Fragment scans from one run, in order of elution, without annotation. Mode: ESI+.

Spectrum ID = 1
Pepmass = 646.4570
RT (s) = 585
117.0910:29 247.8289:52 267.1792:28
337.1037:100 389.2494:26 409.2726:34
447.2960:26 467.3077:24 563.3721:22
621.4226:23

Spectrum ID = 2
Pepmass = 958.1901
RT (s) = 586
117.0897:13 505.3322:18 621.4174:12
679.4577:17 737.4985:23 795.5439:15
853.5794:13 955.7188:15 956.2011:12
958.1915:100

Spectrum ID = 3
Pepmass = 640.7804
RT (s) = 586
117.0899:88 175.1312:49 186.1246:50
247.8309:59 380.2477:47 389.2553:48
447.2887:47 496.3344:44 638.0919:56
638.4309:100

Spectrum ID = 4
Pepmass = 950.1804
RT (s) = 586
117.0904:56 175.1315:64 233.1761:46
302.2082:37 621.4283:33 737.4985:33
945.6554:45 946.1434:100 946.6511:76
947.1533:51

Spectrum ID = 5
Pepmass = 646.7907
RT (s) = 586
117.0898:36 186.1228:24 233.1763:22
247.8307:36 267.1796:24 273.1903:31
337.1046:100 389.2495:26 563.3749:23
621.4202:24

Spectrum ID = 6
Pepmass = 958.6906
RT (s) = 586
389.2490:15 447.2915:15 505.3411:18
563.3780:20 621.4243:22 679.4626:20
737.5002:15 795.5468:19 956.7173:15
958.6880:100

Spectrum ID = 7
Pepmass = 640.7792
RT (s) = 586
81.0299:63 99.0789:69 117.0908:78
186.1225:57 215.1457:77 247.8275:91
447.2877:77 638.0962:100 638.4355:84
638.7590:55

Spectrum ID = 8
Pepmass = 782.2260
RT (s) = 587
87.0421:34 99.0785:32 175.1295:42
186.1270:30 737.5136:42 776.5490:31
778.5494:36 779.5314:46 780.5679:45
782.2271:100

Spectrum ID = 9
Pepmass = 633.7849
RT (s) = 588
87.0418:22 117.0883:64 137.1038:23
157.1227:21 175.1303:26 215.1525:23
233.1794:30 273.1795:21 319.1873:100
631.4938:98

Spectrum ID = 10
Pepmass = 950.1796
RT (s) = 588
101.0935:47 117.0894:100 175.1320:71
215.1441:69 273.1863:72 302.2061:49
563.3771:54 945.6425:51 946.1462:77
946.6494:55

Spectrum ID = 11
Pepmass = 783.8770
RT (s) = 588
99.0781:5 101.0964:6 117.0875:5
267.1798:6 438.2860:5 781.2078:7
781.5469:11 781.8845:17 782.2249:17
783.8766:100

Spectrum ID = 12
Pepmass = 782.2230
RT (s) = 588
115.0753:44 447.2914:32 467.3084:34
496.8286:39 505.3334:31 621.4202:28
737.5110:35 779.5593:46 780.5718:54
782.2230:100

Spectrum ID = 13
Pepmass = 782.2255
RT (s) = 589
87.0435:71 117.0895:40 175.1283:35
186.1282:30 233.1746:48 389.2610:32
737.5101:61 779.5348:58 780.5714:27
782.2298:100

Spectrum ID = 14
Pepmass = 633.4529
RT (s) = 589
87.0432:18 108.0858:28 117.0898:28
157.1203:18 175.1351:15 233.1767:14
319.1882:100 320.1885:21 631.4098:13
631.4908:46

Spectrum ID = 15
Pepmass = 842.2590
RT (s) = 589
87.0428:9 99.0795:10 157.1231:8
641.4333:9 677.5106:19 784.2058:10
839.9380:18 840.2638:33 840.6006:30
842.2520:100

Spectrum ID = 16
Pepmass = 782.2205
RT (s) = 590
87.0427:22 99.0782:19 101.0945:14
117.0887:21 525.3460:18 737.5017:17
778.5405:20 779.5528:17 780.5615:20
782.2299:100

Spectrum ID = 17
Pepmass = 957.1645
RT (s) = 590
447.2949:53 505.3361:80 563.3765:91
621.4181:57 679.4592:100 737.5002:69
795.5430:94 853.5820:84 911.6340:50
957.1669:84

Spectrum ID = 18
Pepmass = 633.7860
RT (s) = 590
81.0292:14 117.0898:16 137.1045:12
175.1333:20 195.1455:11 319.1880:100
320.1902:17 389.2496:11 447.2932:11
631.4878:84

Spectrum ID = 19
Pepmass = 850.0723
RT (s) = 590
142.9371:8 678.5174:11 808.0074:9
827.0566:9 845.5911:10 846.0864:10
847.0927:23 847.6001:38 848.0986:17
850.0795:100

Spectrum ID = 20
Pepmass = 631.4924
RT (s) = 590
117.0906:22 175.1326:15 215.1458:14
233.1757:18 319.1871:100 320.1931:22
628.7559:20 629.0969:24 629.4816:15
631.4869:69

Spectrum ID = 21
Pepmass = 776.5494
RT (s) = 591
87.0414:60 101.0943:62 117.0899:68
157.1216:59 175.1322:100 233.1741:62
325.2184:53 554.3782:62 621.4238:64
773.5643:80

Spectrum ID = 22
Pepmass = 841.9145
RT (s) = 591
87.0426:8 680.6197:16 681.6284:9
783.5238:11 784.2141:10 838.6269:12
839.6316:13 839.9319:14 840.2641:20
841.9205:100

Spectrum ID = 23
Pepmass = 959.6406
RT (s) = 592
87.0424:8 505.3322:11 563.3749:8
621.4209:15 679.4662:10 737.4993:9
795.5430:11 957.1696:27 957.6683:33
959.6458:100

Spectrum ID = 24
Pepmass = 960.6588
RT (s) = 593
87.0427:3 621.4215:2 679.4596:3
795.5478:2 937.1376:2 957.1678:4
957.6655:6 958.1878:9 958.6876:13
960.6633:100

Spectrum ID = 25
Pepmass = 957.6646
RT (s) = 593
87.0420:48 117.0915:29 389.2505:26
563.3778:30 621.4194:30 679.4601:32
737.5056:35 853.5860:26 937.1434:27
957.6658:100

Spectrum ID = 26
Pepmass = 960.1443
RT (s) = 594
87.0431:9 563.3760:9 621.4174:8
679.4659:9 737.5059:8 937.1369:8
957.1670:18 957.6678:30 958.1849:42
960.1434:100

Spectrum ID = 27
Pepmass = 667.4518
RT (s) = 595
99.0786:5 115.0735:5 117.0887:8
175.1328:6 215.1446:6 325.2040:6
365.1340:10 664.4715:5 665.4691:6
667.4564:100

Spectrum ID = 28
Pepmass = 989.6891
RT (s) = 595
117.0888:4 505.3393:3 621.4084:5
795.5529:4 854.5878:3 960.6642:4
986.6871:4 987.2014:11 987.7065:20
989.6873:100

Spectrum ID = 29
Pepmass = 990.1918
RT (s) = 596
737.5027:3 795.5432:4 969.6659:2
986.1917:4 986.6978:5 987.2147:18
987.7090:15 988.2158:9 988.6857:24
990.1923:100

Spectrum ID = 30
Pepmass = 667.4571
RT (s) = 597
115.0728:4 117.0898:6 175.1317:6
186.1247:6 244.1685:4 247.8282:7
387.2515:5 665.5382:7 665.8052:7
667.4560:100

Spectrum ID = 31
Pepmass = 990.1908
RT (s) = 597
117.0892:5 447.2932:3 621.4306:3
795.5588:3 986.7096:5 987.2123:8
987.7093:17 988.2186:9 988.6823:31
990.1909:100

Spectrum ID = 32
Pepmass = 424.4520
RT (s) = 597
111.1204:2 180.9906:2 200.2005:6
228.2311:3 284.2934:2 334.2225:3
365.1346:3 405.3178:3 422.3962:2
424.4531:100

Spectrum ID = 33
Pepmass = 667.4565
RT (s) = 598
81.0306:5 99.0797:4 117.0899:5
175.1336:5 233.1749:4 305.8719:4
387.2516:6 665.5340:4 665.8024:5
667.4555:100

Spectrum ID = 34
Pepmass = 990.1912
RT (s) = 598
389.2464:2 621.4165:3 679.4650:3
986.2126:4 986.6949:4 987.2101:10
987.7117:12 988.2186:13 988.6808:26
990.1920:100

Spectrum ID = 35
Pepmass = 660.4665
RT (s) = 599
117.0895:44 273.1912:51 409.2697:40
438.2828:45 563.3724:43 621.4163:52
657.4447:100 657.7748:90 658.1105:71
658.4426:58

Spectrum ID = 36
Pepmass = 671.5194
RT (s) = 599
387.2500:15 667.4548:11 667.7906:100
668.1225:85 668.4585:53 668.7921:17
669.1246:9 669.4370:6 669.9352:6
671.5226:18

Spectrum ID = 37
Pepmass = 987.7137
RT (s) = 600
389.2498:13 447.2978:17 505.3319:16
621.4164:14 679.4587:14 737.4994:15
795.5435:17 853.5762:15 986.2018:28
987.7111:100

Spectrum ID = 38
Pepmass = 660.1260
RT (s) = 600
81.0299:32 117.0903:52 247.8253:45
389.2504:34 496.3290:33 563.3804:35
657.4391:95 657.7782:100 658.1135:69
658.4481:34

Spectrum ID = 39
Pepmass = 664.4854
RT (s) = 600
81.0284:57 99.0815:75 117.0911:100
175.1313:59 186.1241:61 244.1680:54
267.1786:60 447.3026:81 505.3358:96
621.4182:61

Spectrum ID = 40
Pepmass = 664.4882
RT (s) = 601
81.0295:64 117.0881:71 247.8292:66
389.2560:71 409.2648:63 438.2919:83
447.3014:100 467.3059:70 505.3344:82
621.4172:74

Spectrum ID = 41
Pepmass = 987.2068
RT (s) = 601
87.0430:9 117.0892:7 447.2915:7
621.4226:13 679.4600:7 737.5051:14
795.5478:10 966.1559:8 985.2328:11
987.2092:100

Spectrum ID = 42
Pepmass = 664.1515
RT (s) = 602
81.0303:81 117.0899:100 175.1338:58
233.1751:61 267.1816:73 389.2518:72
438.2858:62 447.2921:66 505.3329:66
563.3781:80

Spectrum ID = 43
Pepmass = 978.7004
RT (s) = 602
87.0428:48 117.0902:49 175.1305:31
244.1695:40 389.2553:29 621.4261:34
795.5502:36 974.6638:100 975.1581:94
975.6726:68

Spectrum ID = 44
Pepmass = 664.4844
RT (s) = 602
81.0304:56 117.0900:85 247.8297:56
267.1750:66 305.8713:50 389.2492:70
438.7881:46 447.2905:77 563.3796:63
621.4201:100

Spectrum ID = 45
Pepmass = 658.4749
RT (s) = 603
81.0307:57 99.0780:76 117.0887:85
215.1452:71 233.1734:98 389.2492:52
438.7875:53 447.2907:100 467.3105:58
505.3370:60

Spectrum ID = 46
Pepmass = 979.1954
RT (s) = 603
87.0420:51 117.0898:100 175.1320:76
233.1758:46 244.1646:45 795.5466:45
853.5895:48 974.6650:43 975.1610:70
975.6676:55

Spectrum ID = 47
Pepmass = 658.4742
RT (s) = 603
117.0896:72 247.8297:92 267.1774:69
380.2442:79 389.2509:78 409.2657:61
438.2881:100 447.2917:65 467.3116:54
563.3814:59

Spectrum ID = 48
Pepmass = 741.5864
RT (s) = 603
277.1868:5 455.3065:5 738.5179:9
738.5698:6 738.7123:7 739.0078:12
739.4725:8 739.5130:7 739.5764:9
741.5844:100

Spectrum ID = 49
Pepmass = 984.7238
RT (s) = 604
87.0421:100 117.0880:65 447.2889:45
505.3391:66 563.3778:53 621.4193:71
679.4601:80 737.4946:68 795.5414:77
912.6344:47

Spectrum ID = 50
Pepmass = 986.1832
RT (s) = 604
505.3379:33 563.3790:32 621.4164:34
679.4540:40 737.5019:31 795.5408:31
853.5869:29 966.1589:27 984.2006:26
986.1838:100

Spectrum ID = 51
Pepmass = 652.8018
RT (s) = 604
108.0849:4 115.0724:5 117.0887:5
166.1286:4 186.1222:4 337.1043:100
338.1089:20 339.1072:5 369.2404:4
447.2844:3

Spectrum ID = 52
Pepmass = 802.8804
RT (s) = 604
186.1196:14 295.8704:14 783.5496:45
783.8768:25 784.2147:27 799.5519:14
800.5536:25 800.6279:19 801.2234:50
802.8809:100

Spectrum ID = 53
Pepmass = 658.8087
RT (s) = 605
99.0791:62 117.0900:100 186.1254:59
215.1431:57 244.1675:62 247.8283:58
305.8738:58 409.2658:60 467.3116:50
505.3318:53

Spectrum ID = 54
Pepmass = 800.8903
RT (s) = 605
87.0447:47 679.4528:39 738.8038:37
759.5140:40 783.5383:72 783.8782:68
797.5226:37 797.6223:38 798.4872:35
800.8918:100

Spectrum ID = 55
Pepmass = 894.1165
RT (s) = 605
304.3680:15 353.2317:13 563.4252:13
612.3965:16 723.5459:13 783.5488:15
891.1237:17 891.6444:57 892.1361:13
894.1218:100

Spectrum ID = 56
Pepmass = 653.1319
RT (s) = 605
99.0796:3 108.0840:9 117.0881:5
137.1071:6 175.1310:3 291.2144:6
317.1704:5 337.1045:100 338.1093:20
339.1081:4

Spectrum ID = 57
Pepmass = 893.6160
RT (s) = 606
81.0302:8 175.1327:7 186.1414:7
783.8743:7 841.5538:9 841.8737:7
890.5815:7 891.1533:19 891.6348:23
893.6217:100

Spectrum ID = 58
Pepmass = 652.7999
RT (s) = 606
117.0901:4 186.1201:2 215.1469:2
244.1692:2 337.1037:100 338.1080:18
339.1078:3 389.2537:3 505.3303:2
649.1152:2

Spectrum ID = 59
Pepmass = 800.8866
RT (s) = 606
87.0420:38 117.0903:36 175.1404:41
783.8722:100 787.1900:36 797.5533:40
797.5982:72 798.8746:44 799.2404:57
800.8882:73

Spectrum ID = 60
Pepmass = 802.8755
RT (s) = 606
783.5251:15 783.8787:16 784.2015:12
799.5931:15 799.6335:23 799.9207:10
800.5458:19 800.8837:32 801.2255:23
802.8796:100

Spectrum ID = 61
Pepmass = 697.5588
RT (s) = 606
244.1631:5 256.2419:4 387.2416:6
680.7322:4 694.5540:5 694.9722:8
695.2204:4 695.4997:15 695.9581:8
697.5585:100

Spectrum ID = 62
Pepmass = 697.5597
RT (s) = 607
117.0860:4 255.2349:3 256.2370:4
694.6190:4 694.9668:5 695.2214:6
695.4716:7 695.5326:10 695.9670:7
697.5598:100

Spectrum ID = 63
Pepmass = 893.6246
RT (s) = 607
87.0446:15 115.0744:11 117.0901:14
325.2191:11 842.2505:16 889.6124:11
889.6750:10 890.6321:15 891.6451:18
893.6212:100

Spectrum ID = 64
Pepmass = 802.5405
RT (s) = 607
108.0844:7 175.1351:11 423.2654:16
783.8688:7 799.5582:8 799.6095:16
800.5503:11 800.6349:8 800.8754:24
802.5372:100

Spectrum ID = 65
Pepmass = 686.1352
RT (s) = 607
175.1313:14 534.8026:13 667.4553:46
667.7825:23 668.1273:17 668.4656:17
683.4539:21 683.9369:13 684.4901:23
686.1362:100

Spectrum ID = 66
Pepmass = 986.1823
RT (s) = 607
87.0425:36 563.3702:53 621.4192:53
679.4602:68 737.5018:52 795.5446:60
796.5490:36 853.5796:42 966.1545:38
986.1872:100

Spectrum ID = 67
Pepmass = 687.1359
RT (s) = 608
117.0892:9 157.1179:7 667.4592:19
667.8005:17 668.1236:20 684.4645:13
685.3680:9 685.4393:100 685.5142:12
687.1403:78

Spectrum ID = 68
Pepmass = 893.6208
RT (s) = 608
87.0404:8 99.0795:9 157.1243:11
186.1250:7 264.1772:7 841.9031:16
889.6740:11 891.1406:8 891.6536:23
893.6193:100

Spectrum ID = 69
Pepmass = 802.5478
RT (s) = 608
87.0460:9 99.0803:13 200.1204:15
783.5371:13 783.8779:15 786.8683:9
799.6179:25 800.5552:43 800.8807:35
802.5397:100

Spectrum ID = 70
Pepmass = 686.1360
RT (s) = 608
117.0892:16 157.1184:14 337.1021:14
403.2472:16 667.4589:15 667.7885:28
668.4656:21 683.9553:11 684.4703:16
686.1261:100

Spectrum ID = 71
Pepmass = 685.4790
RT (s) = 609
81.0302:93 117.0894:84 337.1051:48
403.2500:46 437.2787:55 667.4507:100
667.7850:39 679.8243:52 683.4371:70
683.5375:81

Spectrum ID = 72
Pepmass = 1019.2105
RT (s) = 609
233.1771:13 988.6710:14 989.6883:25
990.2061:18 990.6937:19 1015.7214:16
1016.2272:24 1016.7004:15 1017.6997:73
1019.2088:100

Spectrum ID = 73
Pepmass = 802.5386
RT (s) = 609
87.0426:28 365.1370:11 783.8786:16
784.2181:10 798.5873:10 799.6135:15
800.5519:33 800.6215:14 800.8892:48
802.5500:100

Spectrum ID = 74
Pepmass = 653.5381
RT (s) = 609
108.0851:4 317.1734:3 337.1041:100
338.1073:15 339.1082:4 651.4642:3
653.5316:20

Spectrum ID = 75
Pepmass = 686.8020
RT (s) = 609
117.0910:16 175.1286:6 667.4572:8
667.7864:6 668.1319:9 683.4421:11
684.4669:10 684.5739:6 685.1592:7
686.8035:100

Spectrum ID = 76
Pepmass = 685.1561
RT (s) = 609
81.0292:69 87.0429:92 117.0895:100
175.1337:61 248.1649:100 267.1834:62
339.1104:59 365.1418:65 368.1386:72
667.7805:74

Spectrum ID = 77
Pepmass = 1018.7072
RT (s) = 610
619.4006:5 787.1860:4 989.6876:7
1015.0178:5 1015.2078:11 1015.7253:15
1016.2290:20 1016.3889:5 1016.7309:28
1018.7110:100

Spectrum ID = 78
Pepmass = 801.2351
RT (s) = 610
87.0432:67 203.1295:58 467.8164:31
680.4605:29 783.8755:29 797.6074:47
798.5905:38 799.5900:100 799.6846:35
801.2252:72

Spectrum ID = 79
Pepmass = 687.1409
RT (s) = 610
81.0308:7 101.0952:6 215.1421:7
233.1737:8 305.8752:8 667.7878:8
684.4732:8 685.4365:64 685.4982:11
687.1393:100

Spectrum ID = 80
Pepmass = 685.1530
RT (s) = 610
133.0875:61 186.1274:65 233.1750:65
306.2039:100 438.2832:60 447.2811:64
679.4616:72 681.4593:84 683.5105:75
685.1533:71

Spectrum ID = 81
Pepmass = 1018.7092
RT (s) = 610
175.1368:4 737.4670:5 783.8519:4
1015.2087:4 1015.2570:4 1015.7396:9
1016.2268:22 1016.7268:17 1017.0827:6
1018.7079:100

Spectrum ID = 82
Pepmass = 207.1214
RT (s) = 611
83.0615:3 124.0841:20 125.0325:3
125.0741:4 148.0852:25 149.0610:3
150.0638:3 165.1127:73 166.1001:11
207.1231:100

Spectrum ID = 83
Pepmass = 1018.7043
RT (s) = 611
175.1321:4 853.6008:5 1014.7643:3
1015.2144:11 1015.7161:11 1016.2308:24
1016.6478:4 1016.7378:17 1017.1244:4
1018.7079:100

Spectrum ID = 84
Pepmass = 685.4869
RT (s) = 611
81.0310:59 117.0876:100 215.1446:78
305.8705:45 351.2357:50 403.2430:56
505.3317:47 681.4705:50 683.4252:73
683.4863:50

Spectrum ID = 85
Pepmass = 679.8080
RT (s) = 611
337.1053:40 338.1068:8 365.1358:100
366.1373:23 367.1454:5 663.4517:6
676.7854:10 677.1204:13 677.4059:23
677.8029:4

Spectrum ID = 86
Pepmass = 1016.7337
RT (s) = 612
115.0751:13 117.0895:12 389.2395:16
447.2942:14 679.4672:23 853.5714:15
1012.7112:11 1015.1196:14 1015.2072:42
1016.7379:100

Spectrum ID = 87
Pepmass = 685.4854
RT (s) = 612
99.0795:85 117.0898:100 175.1307:40
186.1241:44 215.1414:58 233.1740:45
244.1640:55 267.1765:44 679.4597:76
683.4431:57

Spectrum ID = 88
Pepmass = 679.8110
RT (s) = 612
117.0880:4 247.8264:4 337.1038:51
338.1108:9 365.1357:100 366.1409:23
676.7902:5 677.1249:11 677.4077:17
678.1181:4

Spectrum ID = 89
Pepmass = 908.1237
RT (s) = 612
81.0229:12 687.1368:11 885.1185:18
885.6186:17 904.1266:13 904.6108:15
905.1369:93 905.6456:31 906.1236:20
908.1177:100

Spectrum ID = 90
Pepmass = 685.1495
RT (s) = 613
81.0301:31 99.0796:30 117.0900:87
175.1345:47 186.1238:28 215.1460:33
244.1615:28 273.1878:32 325.2193:43
685.1536:100

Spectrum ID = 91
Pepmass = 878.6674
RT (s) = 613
87.0414:5 820.6380:5 874.5941:12
874.6909:5 875.1061:6 875.6463:4
876.1259:5 876.6478:7 876.6979:5
878.6682:100

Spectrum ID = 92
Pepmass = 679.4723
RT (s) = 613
81.0302:5 337.1046:52 338.1070:11
365.1360:100 366.1400:23 495.2704:5
676.7866:14 677.1197:12 677.4169:13
677.7848:5

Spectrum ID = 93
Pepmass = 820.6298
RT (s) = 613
166.1286:7 482.3103:7 750.5413:6
802.9019:8 816.5051:7 817.0488:11
817.3218:6 817.5480:7 818.5394:8
820.6266:100

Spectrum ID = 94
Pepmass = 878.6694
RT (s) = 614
563.3744:3 874.1184:3 874.4072:3
874.6205:6 875.1093:6 875.6173:5
876.0051:3 876.1149:3 876.6216:5
878.6677:100

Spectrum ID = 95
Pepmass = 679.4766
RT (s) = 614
117.0884:5 337.1041:45 338.1031:9
365.1358:100 366.1396:18 663.4502:5
676.7817:12 677.1208:13 677.4094:14
677.4525:16

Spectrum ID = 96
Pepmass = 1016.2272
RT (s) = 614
87.0426:28 99.0793:17 563.3704:21
679.4544:22 795.5408:25 994.6630:19
995.1837:24 1013.2361:17 1013.7412:30
1016.2260:100

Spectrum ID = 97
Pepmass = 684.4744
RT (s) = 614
87.0435:47 117.0893:100 157.1220:54
175.1343:53 313.1990:52 366.1391:49
447.2946:52 563.3810:54 621.4207:48
679.4490:67

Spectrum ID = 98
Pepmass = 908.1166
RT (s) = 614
206.1476:6 852.6558:7 863.5743:6
884.6138:8 904.1266:7 904.6306:12
905.1423:15 905.6428:37 906.1503:16
908.1174:100

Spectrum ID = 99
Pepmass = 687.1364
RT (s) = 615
99.0793:3 117.0894:4 186.1238:3
215.1432:3 267.1752:3 679.4612:4
684.8069:4 685.1497:5 685.4388:17
687.1376:100

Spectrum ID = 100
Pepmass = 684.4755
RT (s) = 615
87.0433:100 117.0896:84 186.1244:75
244.1644:81 305.8666:77 325.2155:92
389.2493:79 447.2934:77 563.3723:85
679.4644:93

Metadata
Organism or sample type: Homo sapiens
Instrument: maXis
Study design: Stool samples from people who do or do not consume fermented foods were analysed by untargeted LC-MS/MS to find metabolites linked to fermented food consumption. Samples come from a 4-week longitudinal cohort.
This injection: material: feces
Study: Danone fermentation study
MassIVE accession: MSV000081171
